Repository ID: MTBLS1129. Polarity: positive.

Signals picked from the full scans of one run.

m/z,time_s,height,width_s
494.326,348,1.9e6,3
266.641,348,2.9e5,3
516.307,348,1.8e5,3
494.549,348,8.0e4,3
267.139,348,6.0e4,4
578.275,348,4.9e4,4
299.220,351,9.3e4,3
520.341,354,5.1e5,3
542.321,354,6.2e4,3
279.647,355,9.1e4,3
482.326,358,6.5e5,3
260.638,358,8.2e4,3
504.307,358,5.3e4,4
568.339,359,1.2e5,3
478.294,360,2.8e5,3
502.296,360,4.8e4,2
214.919,361,8.9e5,1
84.960,361,7.7e5,1
232.929,361,8.5e4,1
520.343,361,4.1e6,4
542.319,361,1.4e6,3
279.650,361,9.6e5,3
544.339,361,4.6e5,3
520.574,361,2.9e5,3
539.317,361,1.9e5,3
604.293,361,1.4e5,4
520.756,361,1.1e5,3
520.869,361,8.9e4,3
558.294,361,7.7e4,3
271.660,361,7.5e4,3
566.320,361,6.0e4,3
291.646,361,5.7e4,3
542.558,361,5.6e4,3
483.248,361,5.1e4,3
521.870,361,5.1e4,3
321.624,361,5.0e4,4
104.107,362,1.4e5,19
436.282,363,6.4e4,4
424.283,367,4.7e4,3
508.341,368,1.6e5,4
196.171,368,1.1e5,237
454.293,369,1.2e5,3
313.276,369,1.1e5,3
462.298,370,1.2e5,3
496.343,370,4.3e6,4
267.648,370,8.2e5,3
496.567,370,3.3e5,3
515.317,370,2.5e5,3
184.074,370,1.6e5,3
496.745,370,1.3e5,3
534.295,370,1.1e5,3
496.855,370,9.6e4,3
240.099,370,5.7e4,4
459.249,370,4.3e4,3
518.322,370,1.7e6,4
580.292,370,1.8e5,3
518.555,370,7.3e4,3
478.328,370,6.0e4,3
309.625,370,5.6e4,4
268.660,370,4.3e4,4
332.332,373,6.8e4,3
478.322,374,3.3e5,3
269.210,375,6.8e4,2
292.655,375,4.9e4,3
546.357,376,2.9e5,3
568.337,376,1.2e5,2
752.515,376,5.4e4,3
492.240,376,9.3e4,2
449.198,376,7.9e4,3
454.295,376,2.3e6,2
436.282,376,2.0e5,3
476.274,376,1.9e5,2
708.487,376,1.1e5,3
454.509,376,9.7e4,2
496.349,377,6.9e6,1
494.291,377,2.9e5,2
313.275,377,1.2e5,2
664.462,377,1.0e5,4
987.567,377,1.1e5,2
276.650,377,6.5e4,7
267.648,378,1.9e6,6
669.418,378,4.7e4,3
497.347,378,6.4e6,5
497.749,378,4.4e5,3
755.988,378,6.3e4,4
991.673,379,5.7e6,3
496.567,379,2.7e6,4
515.317,379,2.4e6,4
599.439,379,2.1e6,3
762.981,379,1.2e6,3
478.330,379,8.2e5,3
496.727,379,7.6e5,2
496.854,379,7.6e5,4
497.858,379,5.1e5,4
497.963,379,4.1e5,3
991.989,379,3.7e5,3
498.109,379,1.8e5,3
459.250,379,1.7e5,4
992.117,379,1.3e5,3
992.241,379,1.3e5,3
